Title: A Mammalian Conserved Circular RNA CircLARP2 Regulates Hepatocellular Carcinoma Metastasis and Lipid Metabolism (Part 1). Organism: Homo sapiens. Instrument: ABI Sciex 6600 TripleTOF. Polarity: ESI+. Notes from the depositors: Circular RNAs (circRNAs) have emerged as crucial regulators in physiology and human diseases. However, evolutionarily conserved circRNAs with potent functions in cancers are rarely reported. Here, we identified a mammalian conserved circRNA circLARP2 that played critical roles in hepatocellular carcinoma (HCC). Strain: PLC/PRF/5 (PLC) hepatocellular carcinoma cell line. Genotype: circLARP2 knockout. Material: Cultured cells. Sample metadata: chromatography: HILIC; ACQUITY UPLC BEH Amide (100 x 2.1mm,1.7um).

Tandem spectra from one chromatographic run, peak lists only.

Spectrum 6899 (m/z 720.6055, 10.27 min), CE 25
m/z 86.097 (I 3.3)
m/z 125.000 (I 1.5)
m/z 184.073 (I 100.0)
m/z 185.077 (I 25.4)
m/z 186.078 (I 10.9)

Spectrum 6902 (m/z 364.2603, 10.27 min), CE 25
m/z 84.081 (I 1.7)
m/z 266.284 (I 79.6)
m/z 364.260 (I 100.0)

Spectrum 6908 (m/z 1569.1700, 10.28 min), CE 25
m/z 86.097 (I 3.9)
m/z 104.107 (I 1.1)
m/z 125.000 (I 1.5)
m/z 184.073 (I 100.0)
m/z 185.077 (I 7.2)
m/z 198.089 (I 1.9)
m/z 734.568 (I 1.6)
m/z 735.571 (I 1.2)
m/z 784.584 (I 7.9)
m/z 785.587 (I 8.0)
m/z 834.599 (I 1.4)
m/z 835.602 (I 1.7)
m/z 1569.167 (I 3.5)

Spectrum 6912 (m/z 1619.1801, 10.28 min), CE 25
m/z 86.097 (I 3.9)
m/z 104.107 (I 1.1)
m/z 125.000 (I 1.6)
m/z 184.073 (I 100.0)
m/z 185.076 (I 6.3)
m/z 198.088 (I 1.9)
m/z 784.583 (I 6.0)
m/z 785.586 (I 5.6)
m/z 834.599 (I 6.0)
m/z 835.602 (I 6.7)
m/z 1619.181 (I 2.7)

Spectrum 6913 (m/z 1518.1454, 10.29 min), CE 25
m/z 86.097 (I 3.4)
m/z 104.107 (I 1.1)
m/z 125.000 (I 1.3)
m/z 184.073 (I 100.0)
m/z 185.076 (I 6.3)
m/z 186.077 (I 1.4)
m/z 198.089 (I 1.7)
m/z 652.537 (I 1.3)
m/z 718.574 (I 1.2)
m/z 719.577 (I 1.9)
m/z 734.569 (I 3.0)
m/z 745.592 (I 1.5)
m/z 746.583 (I 1.5)
m/z 772.583 (I 1.4)
m/z 784.583 (I 3.1)
m/z 794.599 (I 3.9)
m/z 799.603 (I 1.1)
m/z 1518.157 (I 3.1)

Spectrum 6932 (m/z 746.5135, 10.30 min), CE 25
m/z 86.097 (I 3.3)
m/z 125.000 (I 1.4)
m/z 164.008 (I 1.1)
m/z 184.073 (I 100.0)
m/z 185.076 (I 11.9)
m/z 186.077 (I 4.8)
m/z 605.489 (I 1.0)
m/z 703.467 (I 2.1)

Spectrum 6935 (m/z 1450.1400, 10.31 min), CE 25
m/z 81.070 (I 3.9)
m/z 95.086 (I 3.6)
m/z 119.086 (I 4.1)
m/z 184.073 (I 100.0)
m/z 203.179 (I 5.6)
m/z 269.226 (I 3.3)
m/z 279.268 (I 4.0)
m/z 361.273 (I 48.1)
m/z 362.276 (I 34.1)
m/z 363.279 (I 7.7)
m/z 364.260 (I 27.0)
m/z 365.264 (I 15.6)
m/z 583.508 (I 4.2)
m/z 584.510 (I 6.2)
m/z 706.575 (I 5.4)
m/z 718.573 (I 3.7)
m/z 744.589 (I 5.7)
m/z 1450.142 (I 3.7)

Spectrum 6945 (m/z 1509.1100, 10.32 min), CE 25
m/z 86.097 (I 2.5)
m/z 125.000 (I 1.2)
m/z 184.073 (I 100.0)
m/z 185.076 (I 6.6)
m/z 784.583 (I 10.8)
m/z 785.587 (I 11.3)
m/z 834.602 (I 1.0)
m/z 835.603 (I 1.6)

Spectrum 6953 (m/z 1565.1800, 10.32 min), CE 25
m/z 86.097 (I 3.5)
m/z 104.107 (I 1.1)
m/z 125.000 (I 1.3)
m/z 184.073 (I 100.0)
m/z 185.076 (I 7.1)
m/z 198.088 (I 1.8)
m/z 361.273 (I 1.0)
m/z 744.588 (I 1.4)
m/z 745.593 (I 1.6)
m/z 780.590 (I 1.1)
m/z 784.585 (I 1.1)
m/z 785.587 (I 1.2)
m/z 820.616 (I 1.6)
m/z 821.622 (I 1.4)
m/z 834.597 (I 1.1)
m/z 835.606 (I 1.0)
m/z 1565.185 (I 2.5)

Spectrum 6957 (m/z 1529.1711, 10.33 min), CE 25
m/z 86.097 (I 3.4)
m/z 104.107 (I 1.3)
m/z 125.000 (I 1.3)
m/z 184.073 (I 100.0)
m/z 185.076 (I 6.8)
m/z 198.089 (I 1.9)
m/z 718.573 (I 2.7)
m/z 719.577 (I 2.4)
m/z 744.588 (I 4.6)
m/z 745.592 (I 4.3)
m/z 784.583 (I 2.4)
m/z 785.587 (I 2.4)
m/z 810.599 (I 1.3)
m/z 811.601 (I 1.7)
m/z 1529.168 (I 3.6)

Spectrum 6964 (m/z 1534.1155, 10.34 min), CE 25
m/z 86.097 (I 2.8)
m/z 125.000 (I 1.3)
m/z 184.073 (I 100.0)
m/z 185.076 (I 2.5)
m/z 784.583 (I 5.1)
m/z 810.599 (I 10.8)

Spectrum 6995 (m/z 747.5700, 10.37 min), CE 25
m/z 86.097 (I 3.4)
m/z 125.000 (I 1.4)
m/z 164.008 (I 1.4)
m/z 184.073 (I 100.0)
m/z 185.076 (I 23.7)
m/z 186.077 (I 11.3)
m/z 187.081 (I 1.4)
m/z 606.493 (I 1.1)
m/z 704.469 (I 2.5)

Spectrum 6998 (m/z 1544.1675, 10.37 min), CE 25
m/z 86.097 (I 3.6)
m/z 104.107 (I 1.1)
m/z 125.000 (I 1.3)
m/z 184.073 (I 100.0)
m/z 185.076 (I 1.5)
m/z 198.089 (I 1.9)
m/z 734.568 (I 8.9)
m/z 760.584 (I 1.3)
m/z 784.583 (I 1.3)
m/z 810.599 (I 8.8)
m/z 1544.162 (I 3.7)

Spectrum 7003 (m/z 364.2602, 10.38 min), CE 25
m/z 84.081 (I 1.5)
m/z 266.284 (I 76.8)
m/z 364.260 (I 100.0)

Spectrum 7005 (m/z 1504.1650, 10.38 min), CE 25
m/z 86.097 (I 3.4)
m/z 104.107 (I 1.3)
m/z 125.000 (I 1.3)
m/z 184.073 (I 100.0)
m/z 185.077 (I 2.9)
m/z 198.089 (I 2.0)
m/z 613.518 (I 1.7)
m/z 734.568 (I 3.4)
m/z 744.588 (I 5.7)
m/z 760.584 (I 3.4)
m/z 770.604 (I 5.7)
m/z 1504.165 (I 3.8)

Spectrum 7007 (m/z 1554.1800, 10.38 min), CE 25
m/z 86.097 (I 3.8)
m/z 104.107 (I 1.2)
m/z 125.000 (I 1.4)
m/z 184.073 (I 100.0)
m/z 185.076 (I 4.0)
m/z 198.089 (I 1.9)
m/z 718.573 (I 1.3)
m/z 734.568 (I 1.3)
m/z 744.589 (I 4.7)
m/z 760.584 (I 1.0)
m/z 794.602 (I 1.6)
m/z 810.599 (I 2.7)
m/z 820.616 (I 1.9)
m/z 1554.177 (I 2.8)

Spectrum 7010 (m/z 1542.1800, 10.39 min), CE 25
m/z 86.097 (I 3.6)
m/z 104.107 (I 1.3)
m/z 125.000 (I 1.4)
m/z 184.073 (I 100.0)
m/z 185.077 (I 6.2)
m/z 198.088 (I 1.9)
m/z 651.534 (I 1.5)
m/z 735.572 (I 1.0)
m/z 744.588 (I 1.5)
m/z 770.603 (I 1.3)
m/z 792.588 (I 1.5)
m/z 807.607 (I 1.6)
m/z 808.608 (I 1.1)
m/z 810.599 (I 1.2)
m/z 811.604 (I 1.2)
m/z 1542.176 (I 2.8)

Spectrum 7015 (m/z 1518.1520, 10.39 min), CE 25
m/z 86.097 (I 3.7)
m/z 104.107 (I 1.3)
m/z 125.000 (I 1.4)
m/z 184.073 (I 100.0)
m/z 185.077 (I 2.8)
m/z 198.089 (I 1.9)
m/z 387.289 (I 1.4)
m/z 627.534 (I 4.6)
m/z 734.568 (I 8.3)
m/z 768.592 (I 1.1)
m/z 784.583 (I 8.5)
m/z 1518.150 (I 4.0)

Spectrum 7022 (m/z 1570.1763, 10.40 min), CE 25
m/z 86.097 (I 3.5)
m/z 104.107 (I 1.1)
m/z 125.000 (I 1.3)
m/z 184.073 (I 100.0)
m/z 185.076 (I 1.1)
m/z 198.089 (I 1.9)
m/z 734.568 (I 5.7)
m/z 760.584 (I 5.7)
m/z 810.599 (I 5.3)
m/z 836.614 (I 5.6)
m/z 1570.176 (I 3.7)

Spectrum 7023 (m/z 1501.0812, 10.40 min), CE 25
m/z 81.070 (I 3.6)
m/z 86.097 (I 4.0)
m/z 93.070 (I 3.2)
m/z 95.086 (I 3.4)
m/z 121.101 (I 2.8)
m/z 184.073 (I 100.0)
m/z 185.076 (I 5.5)
m/z 361.273 (I 22.9)
m/z 362.276 (I 7.8)
m/z 364.260 (I 17.0)
m/z 365.264 (I 4.8)
m/z 387.288 (I 44.9)
m/z 388.292 (I 18.8)
m/z 390.276 (I 13.2)
m/z 391.279 (I 4.1)
m/z 609.523 (I 5.5)
m/z 610.527 (I 5.1)
m/z 770.604 (I 5.7)

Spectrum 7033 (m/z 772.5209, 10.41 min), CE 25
m/z 86.097 (I 3.2)
m/z 125.000 (I 1.5)
m/z 184.073 (I 100.0)
m/z 185.076 (I 3.0)
m/z 186.078 (I 1.2)

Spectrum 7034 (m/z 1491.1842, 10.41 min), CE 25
m/z 86.097 (I 3.3)
m/z 104.107 (I 1.7)
m/z 125.000 (I 1.4)
m/z 184.073 (I 100.0)
m/z 185.076 (I 1.4)
m/z 198.089 (I 1.5)
m/z 731.603 (I 4.9)
m/z 760.584 (I 8.9)
m/z 761.587 (I 1.1)
m/z 943.650 (I 1.4)
m/z 1491.173 (I 2.6)

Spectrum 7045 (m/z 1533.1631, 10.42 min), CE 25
m/z 86.097 (I 4.1)
m/z 104.107 (I 1.2)
m/z 125.000 (I 1.4)
m/z 184.073 (I 100.0)
m/z 185.076 (I 8.0)
m/z 186.077 (I 1.0)
m/z 198.089 (I 2.1)
m/z 734.567 (I 1.9)
m/z 735.571 (I 1.7)
m/z 760.584 (I 3.4)
m/z 761.587 (I 3.6)
m/z 772.589 (I 3.6)
m/z 773.589 (I 3.4)
m/z 782.566 (I 1.0)
m/z 783.568 (I 1.1)
m/z 798.600 (I 1.7)
m/z 799.604 (I 2.0)
m/z 1533.166 (I 3.5)

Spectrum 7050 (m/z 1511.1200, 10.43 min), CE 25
m/z 86.097 (I 2.5)
m/z 125.000 (I 1.1)
m/z 184.073 (I 100.0)
m/z 185.076 (I 6.5)
m/z 760.583 (I 12.6)
m/z 761.587 (I 11.3)

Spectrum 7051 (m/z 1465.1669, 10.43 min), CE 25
m/z 86.097 (I 3.1)
m/z 104.107 (I 1.4)
m/z 125.000 (I 1.2)
m/z 184.073 (I 100.0)
m/z 185.076 (I 3.1)
m/z 198.089 (I 1.5)
m/z 704.557 (I 1.9)
m/z 705.561 (I 1.8)
m/z 731.602 (I 3.6)
m/z 734.568 (I 6.5)
m/z 760.584 (I 2.0)
m/z 761.587 (I 2.1)
m/z 917.633 (I 1.0)
m/z 1465.149 (I 3.1)

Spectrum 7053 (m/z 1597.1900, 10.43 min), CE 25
m/z 86.097 (I 3.7)
m/z 125.000 (I 1.4)
m/z 184.073 (I 100.0)
m/z 185.076 (I 6.5)
m/z 198.089 (I 1.9)
m/z 734.568 (I 1.4)
m/z 735.571 (I 1.1)
m/z 760.584 (I 4.8)
m/z 761.587 (I 4.6)
m/z 836.614 (I 4.5)
m/z 837.618 (I 5.2)
m/z 862.631 (I 1.1)
m/z 863.634 (I 1.4)
m/z 1597.194 (I 3.4)

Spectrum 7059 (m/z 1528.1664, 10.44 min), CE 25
m/z 86.097 (I 3.5)
m/z 125.000 (I 1.4)
m/z 184.073 (I 100.0)
m/z 198.089 (I 1.9)
m/z 760.584 (I 10.8)
m/z 768.589 (I 10.5)
m/z 1528.164 (I 3.3)

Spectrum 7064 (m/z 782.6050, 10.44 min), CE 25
m/z 86.097 (I 14.1)
m/z 95.086 (I 1.5)
m/z 125.000 (I 1.7)
m/z 146.981 (I 43.0)
m/z 184.073 (I 100.0)
m/z 185.077 (I 1.3)
m/z 441.234 (I 1.5)
m/z 467.254 (I 1.1)
m/z 577.518 (I 15.3)
m/z 599.500 (I 37.5)
m/z 641.543 (I 1.7)
m/z 723.492 (I 27.7)

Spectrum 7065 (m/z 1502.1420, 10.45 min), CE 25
m/z 86.097 (I 3.4)
m/z 104.107 (I 1.2)
m/z 125.000 (I 1.3)
m/z 184.073 (I 100.0)
m/z 198.089 (I 1.9)
m/z 734.568 (I 7.0)
m/z 742.573 (I 3.5)
m/z 760.584 (I 5.3)
m/z 768.589 (I 6.8)
m/z 1502.151 (I 3.5)

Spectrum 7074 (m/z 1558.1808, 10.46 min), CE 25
m/z 86.097 (I 3.9)
m/z 104.107 (I 1.2)
m/z 125.000 (I 1.4)
m/z 184.073 (I 100.0)
m/z 198.089 (I 2.2)
m/z 760.583 (I 10.9)
m/z 798.600 (I 10.8)
m/z 1558.177 (I 3.6)
